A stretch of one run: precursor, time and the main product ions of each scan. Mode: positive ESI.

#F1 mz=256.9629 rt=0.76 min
196.918[11%]
256.961[100%]

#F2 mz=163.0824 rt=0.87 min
51.033[14%]
55.058[14%]
57.074[28%]
89.059[28%]
105.032[58%]
105.037[100%]
107.069[28%]

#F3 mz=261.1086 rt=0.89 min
59.065[2%]
71.048[2%]
200.965[7%]
261.106[100%]
261.111[72%]

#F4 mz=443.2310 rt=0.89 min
59.063[3%]
382.924[5%]
443.228[79%]
443.233[100%]

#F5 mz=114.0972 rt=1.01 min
55.032[6%]
72.089[6%]
79.053[6%]
79.058[13%]
86.057[6%]
94.065[6%]
96.082[6%]
97.075[6%]
97.127[6%]
114.095[100%]

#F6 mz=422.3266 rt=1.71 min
60.087[7%]
88.113[7%]
321.147[7%]
325.799[7%]
339.214[7%]
341.960[7%]
342.187[7%]
360.933[7%]
378.012[7%]
422.330[100%]

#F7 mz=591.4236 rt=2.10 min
574.396[12%]
591.420[80%]
591.431[100%]

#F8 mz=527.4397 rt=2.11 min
59.060[11%]
386.276[33%]
386.288[17%]
510.390[11%]
527.438[78%]
527.447[100%]

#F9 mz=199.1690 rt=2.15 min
69.071[17%]
98.977[28%]
111.113[28%]
111.119[17%]
157.096[17%]
157.969[11%]
158.010[72%]
158.015[100%]
199.169[45%]

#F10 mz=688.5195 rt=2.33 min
207.039[4%]
237.147[4%]
657.412[4%]
657.618[4%]
670.222[4%]
688.509[62%]
688.521[100%]

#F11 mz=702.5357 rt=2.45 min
579.183[6%]
580.698[6%]
598.990[6%]
614.701[6%]
620.311[6%]
627.518[6%]
627.957[6%]
640.271[6%]
702.527[87%]
702.542[100%]

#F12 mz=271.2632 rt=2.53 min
59.071[8%]
137.136[8%]
139.111[8%]
142.135[8%]
154.121[8%]
184.148[8%]
187.110[8%]
271.260[100%]

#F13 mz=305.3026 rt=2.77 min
112.119[6%]
288.230[11%]
305.300[94%]
305.305[100%]

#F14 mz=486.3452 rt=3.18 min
59.063[5%]
59.069[5%]
345.321[10%]
345.332[16%]
402.069[5%]
424.826[5%]
424.873[5%]
425.289[5%]
426.172[5%]
468.325[16%]
486.342[100%]

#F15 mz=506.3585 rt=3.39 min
86.099[4%]
88.118[4%]
104.106[4%]
447.147[4%]
462.201[4%]
465.028[4%]
465.174[4%]
465.345[4%]
465.402[4%]
481.356[4%]
482.063[4%]
482.380[4%]
488.306[4%]
506.354[59%]
506.363[100%]

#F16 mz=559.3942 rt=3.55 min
59.058[5%]
59.068[15%]
559.392[100%]
559.402[85%]

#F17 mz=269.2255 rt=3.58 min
157.098[9%]
171.111[9%]
213.159[9%]
223.143[4%]
223.173[4%]
225.017[4%]
225.047[4%]
226.178[4%]
227.071[4%]
227.135[4%]
227.144[9%]
227.966[4%]
233.119[4%]
241.128[4%]
241.200[4%]
251.171[4%]
251.196[4%]
251.202[4%]
252.177[9%]
269.223[48%]
269.226[100%]
269.228[35%]

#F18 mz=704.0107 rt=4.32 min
133.088[4%]
704.003[78%]
704.018[100%]

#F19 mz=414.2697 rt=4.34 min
59.064[4%]
71.089[4%]
88.112[15%]
414.271[100%]

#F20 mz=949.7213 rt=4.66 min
342.339[2%]
398.250[2%]
825.869[2%]
843.954[2%]
856.503[2%]
862.148[2%]
869.557[2%]
887.699[2%]
887.796[2%]
887.960[2%]
889.801[2%]
949.718[73%]
949.727[96%]
949.736[100%]

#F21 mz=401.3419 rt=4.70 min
59.062[5%]
59.068[5%]
203.136[5%]
236.888[5%]
383.330[14%]
394.719[5%]
401.343[100%]

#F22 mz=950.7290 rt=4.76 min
299.321[4%]
343.344[4%]
829.732[4%]
837.887[4%]
839.000[4%]
842.224[4%]
844.768[4%]
844.961[4%]
846.987[4%]
862.817[4%]
950.721[100%]
950.734[96%]
950.742[63%]

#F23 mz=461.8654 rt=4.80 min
341.013[20%]
429.088[25%]
429.100[20%]
445.107[30%]
445.113[50%]
445.119[100%]
445.128[45%]
445.137[35%]
453.345[15%]
453.363[20%]
461.862[40%]
461.871[35%]

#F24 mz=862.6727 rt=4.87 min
177.105[5%]
774.924[5%]
774.994[5%]
800.756[5%]
800.956[5%]
801.440[5%]
818.723[9%]
862.660[77%]
862.672[86%]
862.681[100%]

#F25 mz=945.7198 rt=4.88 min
233.188[5%]
738.999[5%]
773.083[5%]
842.826[5%]
852.959[5%]
853.764[5%]
857.852[5%]
863.057[5%]
883.873[5%]
883.923[5%]
884.066[5%]
884.751[5%]
885.718[5%]
904.694[17%]
945.713[100%]
945.726[95%]

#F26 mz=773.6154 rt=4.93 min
265.168[3%]
309.194[3%]
711.775[3%]
711.997[6%]
773.607[100%]
773.615[91%]
773.623[88%]

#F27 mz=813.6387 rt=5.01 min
623.847[4%]
647.791[4%]
709.820[4%]
729.586[4%]
731.408[4%]
746.301[4%]
746.969[4%]
750.441[4%]
750.944[4%]
751.862[4%]
751.936[4%]
813.634[100%]
813.650[72%]

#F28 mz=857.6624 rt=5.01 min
59.067[5%]
623.808[5%]
753.808[5%]
857.659[100%]

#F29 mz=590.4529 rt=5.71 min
104.109[4%]
505.092[4%]
506.068[4%]
528.740[4%]
529.370[4%]
531.238[4%]
532.339[4%]
533.246[4%]
546.912[4%]
590.452[75%]
590.459[100%]

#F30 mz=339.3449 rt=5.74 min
59.061[19%]
256.961[19%]
304.306[12%]
322.321[19%]
322.336[12%]
339.347[100%]

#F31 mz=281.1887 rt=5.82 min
149.019[100%]
150.026[100%]
151.025[72%]
151.028[86%]
206.088[58%]
207.085[44%]

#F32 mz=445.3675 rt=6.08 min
59.062[100%]
429.094[39%]
445.369[80%]

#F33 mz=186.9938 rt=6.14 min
83.092[65%]
88.021[65%]
104.990[100%]
127.955[100%]
145.101[100%]
169.965[65%]
186.998[100%]

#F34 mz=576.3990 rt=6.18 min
57.072[5%]
59.071[5%]
457.300[5%]
470.908[5%]
576.399[100%]
576.406[53%]

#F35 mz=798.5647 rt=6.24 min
149.030[7%]
692.975[7%]
780.552[31%]
780.572[23%]
798.564[100%]

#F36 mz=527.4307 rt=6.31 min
483.952[28%]
518.872[28%]
518.888[86%]
519.390[56%]
520.315[28%]
527.426[100%]

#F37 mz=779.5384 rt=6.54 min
89.002[4%]
719.592[4%]
735.821[4%]
735.970[4%]
777.109[8%]
779.541[100%]

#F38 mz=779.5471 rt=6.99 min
184.071[6%]
699.550[12%]
717.833[12%]
779.552[100%]

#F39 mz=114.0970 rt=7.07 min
58.071[100%]
70.035[100%]
71.047[100%]
71.066[100%]
71.089[100%]
72.061[100%]
72.082[100%]
79.060[100%]
86.002[100%]
86.059[100%]
86.099[100%]
96.091[100%]

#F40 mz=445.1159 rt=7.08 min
59.061[33%]
59.068[84%]
428.375[51%]
429.095[51%]
445.116[100%]

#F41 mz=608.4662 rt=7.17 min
133.085[4%]
533.504[4%]
550.752[4%]
564.014[4%]
564.746[4%]
564.836[4%]
564.927[4%]
567.243[4%]
590.446[4%]
608.465[100%]

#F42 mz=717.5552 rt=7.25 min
184.092[5%]
673.918[5%]
717.546[100%]
717.553[94%]
717.561[100%]

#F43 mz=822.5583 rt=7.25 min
109.882[3%]
760.861[3%]
822.548[100%]
822.560[59%]
822.569[49%]

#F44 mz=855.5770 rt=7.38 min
184.071[10%]
780.468[5%]
780.523[5%]
780.543[10%]
855.567[70%]
855.579[100%]

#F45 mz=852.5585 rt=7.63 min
575.480[34%]
575.490[34%]
575.500[44%]
575.510[39%]
835.513[34%]
835.533[29%]
835.553[25%]
852.559[95%]
852.568[100%]

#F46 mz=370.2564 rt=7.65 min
59.068[3%]
361.246[10%]
370.255[100%]

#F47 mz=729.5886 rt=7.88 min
104.105[8%]
729.589[100%]

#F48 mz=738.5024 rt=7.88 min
738.458[22%]
738.478[33%]
738.493[61%]
738.501[100%]
738.512[83%]
738.520[55%]
738.528[50%]
738.539[28%]
738.578[11%]
738.601[11%]
738.635[11%]
738.658[11%]
738.677[11%]
738.846[5%]
738.900[5%]

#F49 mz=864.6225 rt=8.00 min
806.526[16%]
806.550[82%]
806.562[38%]
806.570[44%]
806.578[51%]
806.586[28%]
806.594[22%]
864.618[74%]
864.627[100%]

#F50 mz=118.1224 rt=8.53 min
58.072[13%]
59.076[18%]
59.084[9%]
72.078[9%]
72.089[9%]
76.076[9%]
86.095[44%]
86.100[31%]
86.102[36%]
100.116[9%]
101.122[18%]
118.120[96%]
118.123[100%]

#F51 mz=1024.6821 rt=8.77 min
538.506[8%]
964.447[8%]
965.482[8%]
1006.662[8%]
1024.673[100%]
1024.687[79%]

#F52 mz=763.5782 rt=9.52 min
187.074[3%]
705.595[7%]
763.576[93%]
763.584[100%]

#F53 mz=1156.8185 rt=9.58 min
758.594[4%]
1156.801[48%]
1156.816[100%]
1156.830[48%]

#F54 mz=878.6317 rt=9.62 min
820.545[21%]
820.566[59%]
820.574[53%]
820.590[58%]
820.602[31%]
820.614[19%]
878.621[88%]
878.629[100%]
878.641[85%]

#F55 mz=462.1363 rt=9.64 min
341.013[21%]
429.083[25%]
429.097[17%]
445.104[50%]
445.113[87%]
445.119[67%]
445.125[100%]
445.137[46%]
445.143[17%]
462.133[46%]

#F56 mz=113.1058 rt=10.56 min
56.050[4%]
57.038[4%]
67.056[4%]
69.029[4%]
69.042[4%]
69.054[4%]
71.086[4%]
83.056[4%]
85.082[4%]
113.106[100%]

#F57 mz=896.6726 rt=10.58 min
546.337[27%]
838.591[41%]
838.611[68%]
874.556[27%]
896.664[68%]
896.676[100%]

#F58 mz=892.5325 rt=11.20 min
808.089[7%]
810.573[26%]
810.589[46%]
810.597[50%]
810.609[40%]
810.625[20%]
892.523[30%]
892.531[53%]
892.544[100%]

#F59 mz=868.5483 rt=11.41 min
810.577[62%]
810.593[63%]
810.601[100%]
810.613[62%]
810.634[43%]
868.550[81%]
868.559[51%]

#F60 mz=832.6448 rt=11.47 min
769.542[9%]
774.575[9%]
774.586[22%]
774.598[22%]
774.614[22%]
832.637[100%]
832.645[49%]
832.654[61%]

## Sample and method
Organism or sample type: Homo sapiens
Preparation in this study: Plasma lipid extraction; UPLC (ACQUITY H-Class) coupled to TripleTOF 5600 mass spectrometer.
Clinical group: cervical cancer
Material: plasma
Project: Comparable plasma lipid changes in patients with high-grade cervical intraepithelial neoplasia and patients with cervical cancer
